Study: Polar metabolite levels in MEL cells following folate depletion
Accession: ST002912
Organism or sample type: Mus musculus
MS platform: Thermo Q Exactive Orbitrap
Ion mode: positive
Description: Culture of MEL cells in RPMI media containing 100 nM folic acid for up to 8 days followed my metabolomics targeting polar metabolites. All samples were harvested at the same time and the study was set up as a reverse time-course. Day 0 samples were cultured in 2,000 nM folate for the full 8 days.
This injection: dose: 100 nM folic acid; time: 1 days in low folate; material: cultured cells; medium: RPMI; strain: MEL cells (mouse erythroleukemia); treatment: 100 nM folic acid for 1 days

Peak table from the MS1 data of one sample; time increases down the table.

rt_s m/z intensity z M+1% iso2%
511 260.160 2.3e5 - - -
511 362.119 2.3e5 1 26 -
511 345.188 2.3e5 - - -
511 90.055 1.3e5 - - -
511 343.161 1.2e5 - - -
511 375.187 1.0e5 - - -
511 185.056 1.0e5 - - -
511 178.123 8.1e4 - - -
511 419.213 7.4e4 - - -
511 335.157 6.6e4 - - -
511 332.075 6.3e4 - - -
511 358.233 6.3e4 - - -
511 329.145 6.1e4 - - -
511 256.979 5.6e4 - - -
512 348.140 2.4e5 1 16 -
512 298.096 1.3e5 - - -
512 372.238 1.2e5 - - -
512 276.051 6.2e4 - - -
514 284.197 7.1e5 1 14 -
514 214.032 6.4e5 - - -
514 174.087 4.3e5 - - -
514 194.084 3.9e5 - - -
514 364.135 3.7e5 1 20 -
514 257.153 3.6e5 - - -
514 222.997 2.2e5 - - -
514 352.117 1.7e5 - - -
514 267.072 1.7e5 - - -
514 252.118 1.5e5 - - -
514 258.073 1.4e5 - - -
514 250.051 1.4e5 - - -
514 330.129 1.2e5 - - -
514 212.087 1.2e5 - - -
514 429.208 9.3e4 - - -
514 286.117 8.8e4 - - -
514 270.119 8.2e4 - - -
514 246.001 7.4e4 - - -
514 474.255 6.8e4 - - -
514 295.113 6.6e4 - - -
514 408.124 6.6e4 - - -
515 327.129 8.0e5 1 15 -
